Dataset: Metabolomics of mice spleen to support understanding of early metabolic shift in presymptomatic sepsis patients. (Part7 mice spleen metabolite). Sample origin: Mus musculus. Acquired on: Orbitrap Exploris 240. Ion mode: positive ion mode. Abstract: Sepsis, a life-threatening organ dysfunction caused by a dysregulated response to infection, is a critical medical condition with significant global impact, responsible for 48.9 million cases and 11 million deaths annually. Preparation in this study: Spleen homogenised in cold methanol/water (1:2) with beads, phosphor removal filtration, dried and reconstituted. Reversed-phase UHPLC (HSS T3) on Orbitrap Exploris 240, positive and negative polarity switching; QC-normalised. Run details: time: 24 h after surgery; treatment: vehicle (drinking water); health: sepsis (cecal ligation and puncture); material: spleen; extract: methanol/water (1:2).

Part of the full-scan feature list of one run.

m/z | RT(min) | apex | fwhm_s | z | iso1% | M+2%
778.049 | 5.60 | 2.8e5 | 3 | - | - | -
779.642 | 5.60 | 2.8e5 | 4 | 1 | 56 | -
86.139 | 5.60 | 2.3e5 | 3 | - | - | -
783.038 | 5.60 | 2.2e5 | 3 | - | - | -
86.228 | 5.60 | 2.1e5 | 3 | - | - | -
972.810 | 5.60 | 2.0e5 | 3 | - | - | -
304.151 | 5.60 | 1.9e5 | 3 | - | - | -
352.708 | 5.60 | 1.8e5 | 3 | 2 | 52 | -
772.643 | 5.60 | 1.7e5 | 3 | - | - | -
790.626 | 5.60 | 1.6e5 | 3 | - | - | -
468.257 | 5.60 | 1.6e5 | 3 | - | - | -
655.359 | 5.60 | 1.5e5 | 5 | 3 | 124 | -
791.029 | 5.60 | 1.5e5 | 3 | - | - | -
384.772 | 5.60 | 1.5e5 | 3 | - | - | -
783.238 | 5.60 | 1.5e5 | 3 | 1 | 57 | -
648.873 | 5.60 | 1.4e5 | 3 | - | - | -
509.306 | 5.61 | 1.1e6 | 3 | - | - | -
393.733 | 5.61 | 6.4e5 | 3 | 2 | 41 | -
730.836 | 5.61 | 2.1e5 | 5 | - | - | -
730.636 | 5.61 | 1.8e5 | 4 | - | - | -
602.388 | 5.61 | 1.8e5 | 3 | - | - | -
417.246 | 5.61 | 1.5e5 | 3 | - | - | -
260.160 | 5.62 | 1.1e6 | 3 | 1 | 11 | -
213.160 | 5.62 | 5.1e5 | 3 | - | - | -
749.183 | 5.62 | 3.3e5 | 3 | 2 | 56 | -
667.711 | 5.62 | 2.7e5 | 3 | 3 | 83 | -
163.977 | 5.62 | 2.5e5 | 160 | - | - | -
667.878 | 5.62 | 2.5e5 | 3 | - | - | -
310.174 | 5.62 | 2.2e5 | 3 | - | - | -
222.149 | 5.62 | 2.1e5 | 4 | - | - | -
748.932 | 5.62 | 1.8e5 | 3 | 2 | 106 | -
630.009 | 5.62 | 1.8e5 | 3 | 3 | 84 | -
242.150 | 5.62 | 1.7e5 | 3 | - | - | -
382.163 | 5.62 | 1.5e5 | 3 | - | - | -
801.051 | 5.63 | 1.4e6 | 3 | 1 | 14 | -
801.452 | 5.63 | 1.2e6 | 3 | - | - | -
283.129 | 5.63 | 7.8e5 | 3 | - | - | -
801.653 | 5.63 | 7.8e5 | 3 | - | - | -
485.359 | 5.63 | 5.6e5 | 3 | - | - | -
800.851 | 5.63 | 5.3e5 | 4 | 1 | 67 | -
406.201 | 5.63 | 5.0e5 | 3 | 2 | 42 | -
685.391 | 5.63 | 4.9e5 | 3 | 2 | 41 | -
670.884 | 5.63 | 4.1e5 | 3 | 2 | 114 | -
685.140 | 5.63 | 3.2e5 | 3 | 2 | 95 | -
804.055 | 5.63 | 2.9e5 | 3 | - | - | -
321.099 | 5.63 | 2.8e5 | 3 | - | - | -
318.166 | 5.63 | 2.3e5 | 3 | - | - | -
803.854 | 5.63 | 2.2e5 | 3 | - | - | -
796.632 | 5.63 | 2.2e5 | 3 | - | - | -
804.256 | 5.63 | 2.0e5 | 3 | - | - | -
517.780 | 5.63 | 1.6e5 | 3 | 2 | 85 | -
811.835 | 5.63 | 1.5e5 | 3 | - | - | -
812.035 | 5.63 | 1.5e5 | 3 | - | - | -
518.031 | 5.63 | 1.5e5 | 3 | - | - | -
894.177 | 5.63 | 1.4e5 | 3 | 3 | 158 | -
785.246 | 5.65 | 1.4e6 | 4 | 1 | 53 | -
496.256 | 5.65 | 1.1e6 | 3 | 2 | 43 | -
671.135 | 5.65 | 5.3e5 | 3 | 2 | 64 | -
654.874 | 5.65 | 5.0e5 | 3 | - | - | -
384.686 | 5.65 | 4.7e5 | 3 | - | - | -
688.644 | 5.65 | 4.5e5 | 3 | 1 | 35 | -
442.199 | 5.65 | 4.1e5 | 3 | - | - | -
290.171 | 5.65 | 3.8e5 | 3 | - | - | -
654.707 | 5.65 | 3.7e5 | 4 | 3 | 101 | -
796.430 | 5.65 | 3.4e5 | 3 | - | - | -
788.450 | 5.65 | 3.2e5 | 3 | - | - | -
689.395 | 5.65 | 2.9e5 | 3 | - | - | -
788.250 | 5.65 | 2.9e5 | 3 | - | - | -
796.231 | 5.65 | 2.9e5 | 4 | - | - | -
316.212 | 5.65 | 2.5e5 | 3 | - | - | -
655.207 | 5.65 | 2.2e5 | 3 | - | - | -
157.134 | 5.65 | 2.1e5 | 3 | - | - | -
796.029 | 5.65 | 1.9e5 | 3 | - | - | -
522.627 | 5.65 | 1.8e5 | 3 | - | - | -
790.244 | 5.65 | 1.8e5 | 3 | - | - | -
796.832 | 5.65 | 1.7e5 | 3 | - | - | -
225.121 | 5.65 | 1.6e5 | 3 | - | - | -
789.842 | 5.65 | 1.6e5 | 4 | - | - | -
788.852 | 5.65 | 1.4e5 | 3 | - | - | -
913.853 | 5.65 | 1.3e5 | 3 | - | - | -
275.100 | 5.66 | 1.4e6 | 3 | 1 | 12 | -
688.894 | 5.66 | 7.2e5 | 3 | - | - | -
136.076 | 5.66 | 7.2e5 | 3 | - | - | -
689.145 | 5.66 | 6.7e5 | 3 | - | - | -
320.182 | 5.66 | 4.8e5 | 3 | - | - | -
399.266 | 5.66 | 4.3e5 | 3 | - | - | -
342.164 | 5.66 | 3.3e5 | 3 | - | - | -
850.749 | 5.66 | 2.9e5 | 3 | - | - | -
475.288 | 5.66 | 2.5e5 | 3 | - | - | -
850.498 | 5.66 | 2.3e5 | 3 | 2 | 95 | -
347.177 | 5.66 | 2.2e5 | 3 | - | - | -
291.074 | 5.66 | 2.0e5 | 3 | - | - | -
236.092 | 5.66 | 2.0e5 | 3 | - | - | -
473.308 | 5.66 | 2.0e5 | 5 | - | - | -
654.539 | 5.66 | 1.9e5 | 4 | - | - | -
340.198 | 5.66 | 1.9e5 | 3 | - | - | -
788.651 | 5.66 | 1.8e5 | 3 | - | - | -
790.044 | 5.66 | 1.6e5 | 3 | - | - | -
850.245 | 5.66 | 1.4e5 | 3 | - | - | -
286.176 | 5.67 | 7.4e5 | 3 | - | - | -
331.234 | 5.67 | 4.9e5 | 3 | - | - | -
542.837 | 5.67 | 3.0e5 | 3 | 2 | 57 | -
430.278 | 5.67 | 1.3e5 | 6 | - | - | -
409.208 | 5.68 | 1.2e6 | 3 | 1 | 20 | -
89.060 | 5.68 | 8.8e5 | 3 | - | - | -
692.043 | 5.68 | 7.9e5 | 3 | 3 | 90 | -
133.086 | 5.68 | 7.6e5 | 3 | - | - | -
217.105 | 5.68 | 4.2e5 | 3 | - | - | -
177.112 | 5.68 | 2.9e5 | 3 | - | - | -
324.192 | 5.68 | 2.8e5 | 3 | - | - | -
319.140 | 5.68 | 2.7e5 | 3 | - | - | -
398.141 | 5.68 | 2.6e5 | 2 | - | - | -
306.179 | 5.68 | 2.6e5 | 3 | - | - | -
100.076 | 5.68 | 1.9e5 | 24 | - | - | -
379.209 | 5.68 | 1.7e5 | 3 | - | - | -
475.311 | 5.68 | 1.7e5 | 3 | - | - | -
608.315 | 5.68 | 1.6e5 | 3 | - | - | -
345.212 | 5.68 | 1.6e5 | 5 | - | - | -
598.872 | 5.68 | 1.3e5 | 4 | - | - | -
359.240 | 5.69 | 9.8e5 | 3 | 1 | 15 | -
241.116 | 5.69 | 8.4e5 | 3 | - | - | -
401.287 | 5.69 | 4.9e5 | 3 | - | - | -
132.102 | 5.69 | 4.8e5 | 7 | - | - | -
173.128 | 5.69 | 4.4e5 | 3 | - | - | -
201.123 | 5.69 | 3.8e5 | 3 | - | - | -
760.843 | 5.69 | 3.4e5 | 4 | - | - | -
317.210 | 5.69 | 3.3e5 | 3 | 3 | 68 | -
536.804 | 5.69 | 3.1e5 | 4 | 2 | 64 | -
762.837 | 5.69 | 3.0e5 | 3 | - | - | -
762.636 | 5.69 | 3.0e5 | 4 | - | - | -
744.439 | 5.69 | 2.8e5 | 3 | 2 | 61 | -
769.425 | 5.69 | 2.3e5 | 3 | - | - | -
357.213 | 5.69 | 1.9e5 | 4 | - | - | -
479.500 | 5.69 | 1.8e5 | 3 | - | - | -
961.028 | 5.69 | 1.8e5 | 3 | 2 | 69 | -
382.245 | 5.69 | 1.7e5 | 5 | - | - | -
663.897 | 5.69 | 1.5e5 | 3 | - | - | -
189.123 | 5.69 | 1.5e5 | 3 | - | - | -
274.176 | 5.69 | 1.4e5 | 3 | - | - | -
324.155 | 5.70 | 1.3e6 | 3 | 1 | 15 | -
947.047 | 5.70 | 1.0e6 | 3 | 1 | 90 | -
292.133 | 5.70 | 8.5e5 | 3 | - | - | -
496.628 | 5.70 | 7.1e5 | 3 | 3 | 67 | -
631.868 | 5.70 | 6.3e5 | 3 | 3 | 87 | -
632.035 | 5.70 | 5.8e5 | 3 | 3 | 60 | -
769.024 | 5.70 | 4.9e5 | 3 | - | - | -
768.823 | 5.70 | 4.7e5 | 3 | 1 | 19 | -
762.436 | 5.70 | 4.6e5 | 3 | - | - | -
768.624 | 5.70 | 3.5e5 | 3 | 1 | 28 | -
761.043 | 5.70 | 3.4e5 | 3 | - | - | -
346.137 | 5.70 | 3.0e5 | 3 | - | - | -
769.224 | 5.70 | 2.9e5 | 3 | - | - | -
631.700 | 5.70 | 2.8e5 | 3 | - | - | -
761.244 | 5.70 | 2.7e5 | 3 | - | - | -
444.294 | 5.70 | 2.2e5 | 3 | - | - | -
418.907 | 5.70 | 2.2e5 | 3 | - | - | -
269.653 | 5.70 | 2.2e5 | 3 | - | - | -
763.038 | 5.70 | 1.7e5 | 3 | - | - | -
84.272 | 5.70 | 1.6e5 | 3 | - | - | -
762.236 | 5.70 | 1.6e5 | 4 | 1 | 77 | -
952.796 | 5.70 | 1.5e5 | 4 | 2 | 71 | -
331.198 | 5.70 | 1.4e5 | 10 | - | - | -
345.250 | 5.71 | 1.6e5 | 3 | - | - | -
437.251 | 5.71 | 1.5e5 | 3 | - | - | -
609.306 | 5.71 | 1.5e5 | 3 | - | - | -
304.187 | 5.71 | 1.4e5 | 6 | - | - | -
233.150 | 5.72 | 6.8e5 | 3 | - | - | -
318.202 | 5.72 | 3.8e5 | 3 | - | - | -
640.368 | 5.72 | 2.7e5 | 4 | - | - | -
462.269 | 5.72 | 1.5e5 | 3 | - | - | -
72.081 | 5.73 | 1.4e6 | 3 | - | - | -
778.249 | 5.73 | 1.2e6 | 4 | 1 | 8 | -
778.451 | 5.73 | 1.2e6 | 4 | - | - | -
225.121 | 5.73 | 1.0e6 | 3 | - | - | -
778.652 | 5.73 | 9.3e5 | 3 | - | - | -
783.845 | 5.73 | 9.2e5 | 3 | - | - | -
767.839 | 5.73 | 7.9e5 | 3 | 1 | 39 | -
784.045 | 5.73 | 7.5e5 | 3 | - | - | -
783.644 | 5.73 | 7.2e5 | 3 | - | - | -
960.550 | 5.73 | 6.5e5 | 3 | - | - | -
959.547 | 5.73 | 6.3e5 | 3 | - | - | -
768.642 | 5.73 | 6.0e5 | 3 | - | - | -
778.049 | 5.73 | 5.1e5 | 4 | 1 | 75 | -
104.071 | 5.73 | 4.9e5 | 3 | - | - | -
778.855 | 5.73 | 4.5e5 | 4 | - | - | -
784.246 | 5.73 | 4.4e5 | 3 | - | - | -
972.560 | 5.73 | 3.6e5 | 3 | - | - | -
406.274 | 5.73 | 2.9e5 | 3 | - | - | -
562.315 | 5.73 | 2.7e5 | 3 | 2 | 54 | -
648.876 | 5.73 | 2.3e5 | 3 | - | - | -
973.064 | 5.73 | 2.0e5 | 3 | - | - | -
972.308 | 5.73 | 1.9e5 | 3 | 2 | 186 | -
771.043 | 5.73 | 1.9e5 | 3 | - | - | -
648.709 | 5.73 | 1.7e5 | 3 | 3 | 95 | -
640.202 | 5.73 | 1.7e5 | 3 | 3 | 59 | -
515.283 | 5.73 | 1.6e5 | 3 | - | - | -
305.171 | 5.73 | 1.5e5 | 3 | - | - | -
346.197 | 5.73 | 1.4e5 | 3 | - | - | -
786.849 | 5.73 | 1.3e5 | 3 | - | - | -
959.798 | 5.74 | 1.4e6 | 3 | 2 | 82 | -
768.441 | 5.74 | 1.2e6 | 3 | - | - | -
599.677 | 5.74 | 9.5e5 | 3 | 3 | 99 | -
229.118 | 5.74 | 4.6e5 | 3 | - | - | -
268.127 | 5.74 | 4.4e5 | 3 | - | - | -
317.161 | 5.74 | 3.5e5 | 3 | - | - | -
783.444 | 5.74 | 3.2e5 | 3 | 1 | 72 | -
654.028 | 5.74 | 3.0e5 | 3 | 3 | 111 | -
228.134 | 5.74 | 2.0e5 | 3 | - | - | -
630.350 | 5.74 | 1.9e5 | 3 | 3 | 82 | -
607.327 | 5.76 | 1.5e6 | 3 | 3 | 86 | -
442.518 | 5.76 | 1.3e6 | 3 | 2 | 32 | -
286.176 | 5.76 | 1.2e6 | 3 | - | - | -
596.681 | 5.76 | 7.5e5 | 3 | 3 | 87 | -
65.484 | 5.76 | 6.3e5 | 2 | - | - | -
883.527 | 5.76 | 6.2e5 | 3 | 2 | 96 | -
384.772 | 5.76 | 6.2e5 | 3 | 2 | 36 | -
65.522 | 5.76 | 6.1e5 | 2 | - | - | -
606.991 | 5.76 | 5.9e5 | 3 | - | - | -
804.255 | 5.76 | 5.5e5 | 3 | - | - | -
803.854 | 5.76 | 4.1e5 | 3 | - | - | -
614.654 | 5.76 | 3.9e5 | 3 | 3 | 56 | -
810.843 | 5.76 | 3.3e5 | 3 | - | - | -
65.559 | 5.76 | 3.1e5 | 3 | - | - | -
652.709 | 5.76 | 2.7e5 | 3 | 3 | 85 | -
455.997 | 5.76 | 2.2e5 | 3 | - | - | -
455.746 | 5.76 | 2.0e5 | 3 | - | - | -
308.158 | 5.76 | 2.0e5 | 3 | - | - | -
456.761 | 5.76 | 1.8e5 | 4 | - | - | -
373.281 | 5.76 | 1.6e5 | 4 | - | - | -
283.175 | 5.76 | 1.6e5 | 3 | - | - | -
666.717 | 5.77 | 7.3e5 | 3 | - | - | -
666.550 | 5.77 | 7.1e5 | 4 | 3 | 80 | -
804.055 | 5.77 | 5.8e5 | 3 | - | - | -
788.249 | 5.77 | 5.7e5 | 3 | - | - | -
582.299 | 5.77 | 5.6e5 | 3 | 1 | 35 | -
788.449 | 5.77 | 5.6e5 | 4 | - | - | -
810.643 | 5.77 | 5.4e5 | 3 | - | - | -
162.076 | 5.77 | 5.4e5 | 3 | - | - | -
810.443 | 5.77 | 4.8e5 | 3 | - | - | -
788.650 | 5.77 | 4.7e5 | 3 | - | - | -
275.124 | 5.77 | 4.6e5 | 3 | - | - | -
804.456 | 5.77 | 3.9e5 | 3 | - | - | -
788.049 | 5.77 | 3.7e5 | 3 | 1 | 37 | -
802.662 | 5.77 | 3.3e5 | 3 | - | - | -
788.851 | 5.77 | 3.3e5 | 3 | - | - | -
666.384 | 5.77 | 3.0e5 | 4 | - | - | -
810.242 | 5.77 | 2.9e5 | 4 | 1 | 44 | -
802.862 | 5.77 | 2.8e5 | 3 | - | - | -
667.052 | 5.77 | 2.8e5 | 3 | - | - | -
300.202 | 5.77 | 2.8e5 | 3 | - | - | -
804.656 | 5.77 | 2.8e5 | 3 | - | - | -
802.462 | 5.77 | 2.7e5 | 3 | - | - | -
802.262 | 5.77 | 2.5e5 | 3 | - | - | -
811.043 | 5.77 | 2.4e5 | 3 | - | - | -
311.124 | 5.77 | 2.0e5 | 3 | - | - | -
88.874 | 5.77 | 1.9e5 | 3 | - | - | -
88.852 | 5.77 | 1.8e5 | 3 | - | - | -
88.896 | 5.77 | 1.6e5 | 3 | - | - | -
675.703 | 5.77 | 1.4e5 | 3 | - | - | -
425.222 | 5.77 | 1.3e5 | 3 | - | - | -
803.063 | 5.77 | 1.3e5 | 3 | - | - | -
281.150 | 5.78 | 9.4e5 | 3 | - | - | -
469.793 | 5.78 | 2.0e5 | 3 | - | - | -
283.126 | 5.78 | 1.3e5 | 3 | - | - | -
242.150 | 5.79 | 1.2e6 | 3 | - | - | -
412.219 | 5.79 | 3.6e5 | 3 | - | - | -
595.324 | 5.79 | 2.1e5 | 3 | - | - | -
360.213 | 5.79 | 1.8e5 | 3 | - | - | -
358.172 | 5.79 | 1.5e5 | 2 | - | - | -
571.315 | 5.79 | 1.5e5 | 4 | 2 | 48 | -
259.105 | 5.80 | 6.9e5 | 3 | - | - | -
242.100 | 5.80 | 6.8e5 | 3 | - | - | -
282.142 | 5.80 | 4.8e5 | 5 | - | - | -
269.159 | 5.80 | 4.3e5 | 5 | - | - | -
373.208 | 5.80 | 3.1e5 | 3 | - | - | -
482.764 | 5.80 | 1.7e5 | 3 | - | - | -
202.107 | 5.80 | 1.6e5 | 3 | - | - | -
90.055 | 5.80 | 1.4e5 | 5 | - | - | -
530.293 | 5.80 | 1.3e5 | 3 | - | - | -
333.156 | 5.81 | 3.9e5 | 3 | - | - | -
404.229 | 5.81 | 3.2e5 | 3 | - | - | -
643.341 | 5.81 | 2.5e5 | 3 | - | - | -
379.197 | 5.81 | 2.2e5 | 3 | - | - | -
810.791 | 5.81 | 1.4e5 | 3 | - | - | -
136.076 | 5.82 | 1.1e6 | 3 | - | - | -
218.079 | 5.82 | 8.6e5 | 3 | - | - | -
137.060 | 5.82 | 5.5e5 | 3 | - | - | -
464.025 | 5.82 | 3.8e5 | 3 | - | - | -
460.751 | 5.82 | 3.4e5 | 3 | 2 | 60 | -
636.337 | 5.82 | 3.3e5 | 3 | 3 | 68 | -
464.275 | 5.82 | 3.1e5 | 3 | - | - | -
384.115 | 5.82 | 2.7e5 | 3 | - | - | -
331.198 | 5.82 | 1.9e5 | 3 | - | - | -
147.044 | 5.82 | 1.8e5 | 3 | - | - | -
544.235 | 5.82 | 1.6e5 | 3 | - | - | -
696.715 | 5.82 | 1.6e5 | 3 | - | - | -
104.053 | 5.82 | 1.5e5 | 3 | - | - | -
625.691 | 5.82 | 1.5e5 | 3 | 3 | 115 | -
636.002 | 5.82 | 1.3e5 | 3 | - | - | -
357.747 | 5.82 | 1.3e5 | 5 | - | - | -
265.122 | 5.83 | 1.3e6 | 3 | 1 | 11 | -
404.193 | 5.83 | 7.0e5 | 3 | - | - | -
400.198 | 5.83 | 4.8e5 | 5 | 1 | 23 | -
460.277 | 5.83 | 3.3e5 | 2 | - | - | -
206.139 | 5.83 | 2.5e5 | 5 | - | - | -
460.026 | 5.83 | 2.4e5 | 3 | - | - | -
666.367 | 5.83 | 2.3e5 | 5 | - | - | -
705.392 | 5.83 | 2.3e5 | 4 | 3 | 155 | -
414.253 | 5.83 | 2.3e5 | 3 | 2 | 41 | -
793.036 | 5.83 | 2.1e5 | 3 | - | - | -
288.192 | 5.83 | 1.9e5 | 5 | - | - | -
666.115 | 5.83 | 1.9e5 | 4 | 2 | 65 | -
793.236 | 5.83 | 1.8e5 | 3 | - | - | -
785.055 | 5.83 | 1.5e5 | 3 | - | - | -
782.854 | 5.84 | 8.9e5 | 3 | - | - | -
782.052 | 5.84 | 8.1e5 | 3 | 1 | 55 | -
297.144 | 5.84 | 6.0e5 | 3 | - | - | -
431.219 | 5.84 | 5.0e5 | 3 | 2 | 48 | -
143.118 | 5.84 | 4.6e5 | 3 | - | - | -
468.275 | 5.84 | 2.9e5 | 4 | 2 | 56 | -
652.212 | 5.84 | 2.6e5 | 3 | - | - | -
211.105 | 5.84 | 2.4e5 | 3 | - | - | -
652.045 | 5.84 | 2.2e5 | 3 | 3 | 79 | -
569.084 | 5.84 | 1.9e5 | 3 | - | - | -
786.850 | 5.84 | 1.9e5 | 3 | - | - | -
758.108 | 5.84 | 1.6e5 | 3 | - | - | -
171.113 | 5.84 | 1.5e5 | 5 | - | - | -
792.836 | 5.84 | 1.5e5 | 3 | - | - | -
785.254 | 5.84 | 1.4e5 | 4 | - | - | -
247.129 | 5.86 | 8.9e5 | 3 | - | - | -
802.863 | 5.86 | 5.3e5 | 3 | - | - | -
245.090 | 5.86 | 4.0e5 | 3 | - | - | -
803.063 | 5.86 | 3.8e5 | 3 | - | - | -
886.845 | 5.86 | 2.6e5 | 3 | 3 | 124 | -
300.155 | 5.86 | 1.6e5 | 3 | - | - | -
308.158 | 5.86 | 1.6e5 | 4 | - | - | -
665.637 | 5.86 | 1.3e5 | 3 | - | - | -
185.128 | 5.87 | 8.4e5 | 3 | - | - | -
802.662 | 5.87 | 7.0e5 | 3 | - | - | -
802.462 | 5.87 | 6.7e5 | 3 | - | - | -
274.176 | 5.87 | 6.2e5 | 5 | - | - | -
303.064 | 5.87 | 4.3e5 | 3 | - | - | -
104.071 | 5.87 | 3.8e5 | 3 | - | - | -
204.136 | 5.87 | 3.2e5 | 3 | - | - | -
802.261 | 5.87 | 3.1e5 | 3 | - | - | -
241.095 | 5.87 | 3.0e5 | 3 | - | - | -
853.162 | 5.87 | 2.1e5 | 3 | 3 | 165 | -
217.118 | 5.87 | 1.4e5 | 3 | - | - | -
642.043 | 5.88 | 9.2e5 | 4 | 3 | 90 | -
401.287 | 5.88 | 2.0e5 | 3 | - | - | -
296.158 | 5.88 | 1.9e5 | 3 | - | - | -
459.748 | 5.88 | 1.8e5 | 3 | - | - | -
235.111 | 5.88 | 1.7e5 | 3 | - | - | -
428.253 | 5.88 | 1.7e5 | 3 | - | - | -
115.039 | 5.88 | 1.5e5 | 3 | - | - | -
255.132 | 5.89 | 6.2e5 | 3 | - | - | -
502.257 | 5.89 | 4.4e5 | 3 | 2 | 50 | -
585.851 | 5.89 | 2.8e5 | 3 | 2 | 71 | -
290.171 | 5.89 | 2.6e5 | 3 | - | - | -
215.139 | 5.89 | 2.5e5 | 3 | - | - | -
531.775 | 5.89 | 2.1e5 | 3 | - | - | -
252.109 | 5.89 | 1.6e5 | 4 | - | - | -
187.144 | 5.89 | 1.3e5 | 3 | - | - | -
424.699 | 5.90 | 7.8e5 | 3 | 2 | 42 | -
384.772 | 5.90 | 5.7e5 | 3 | 2 | 48 | -
306.145 | 5.90 | 5.2e5 | 3 | - | - | -
381.211 | 5.90 | 4.6e5 | 3 | - | - | -
256.850 | 5.90 | 1.9e5 | 3 | - | - | -
438.255 | 5.90 | 1.9e5 | 3 | - | - | -
281.099 | 5.91 | 5.7e5 | 3 | - | - | -
333.192 | 5.91 | 3.4e5 | 3 | - | - | -
544.322 | 5.91 | 3.3e5 | 3 | 2 | 67 | -
547.809 | 5.91 | 3.1e5 | 3 | 2 | 74 | -
300.192 | 5.91 | 1.6e5 | 5 | - | - | -
550.116 | 5.91 | 1.6e5 | 3 | - | - | -
445.771 | 5.91 | 1.3e5 | 3 | - | - | -
660.208 | 5.92 | 1.3e6 | 3 | 3 | 88 | -
792.650 | 5.92 | 7.7e5 | 3 | - | - | -
791.848 | 5.92 | 7.4e5 | 3 | 1 | 63 | -
660.710 | 5.92 | 7.1e5 | 3 | - | - | -
253.128 | 5.92 | 6.6e5 | 3 | - | - | -
660.042 | 5.92 | 5.7e5 | 3 | 1 | 22 | -
594.026 | 5.92 | 5.7e5 | 3 | 3 | 99 | -
734.743 | 5.92 | 4.3e5 | 3 | 3 | 86 | -
269.160 | 5.92 | 3.5e5 | 3 | - | - | -
320.124 | 5.92 | 3.4e5 | 3 | - | - | -
436.237 | 5.92 | 2.2e5 | 5 | 2 | 42 | -
318.202 | 5.92 | 2.0e5 | 3 | - | - | -
669.364 | 5.92 | 1.9e5 | 3 | 2 | 51 | -
669.195 | 5.92 | 1.5e5 | 3 | 3 | 94 | -
730.386 | 5.92 | 1.4e5 | 3 | 3 | 141 | -
796.445 | 5.92 | 1.4e5 | 3 | - | - | -
802.830 | 5.92 | 1.3e5 | 3 | - | - | -
276.180 | 5.93 | 4.5e5 | 3 | - | - | -
794.851 | 5.93 | 3.6e5 | 3 | - | - | -
662.544 | 5.93 | 3.5e5 | 3 | 3 | 84 | -
662.712 | 5.93 | 3.5e5 | 3 | - | - | -
795.252 | 5.93 | 2.8e5 | 3 | - | - | -
304.187 | 5.93 | 2.8e5 | 3 | - | - | -
393.266 | 5.93 | 2.1e5 | 3 | 2 | 47 | -
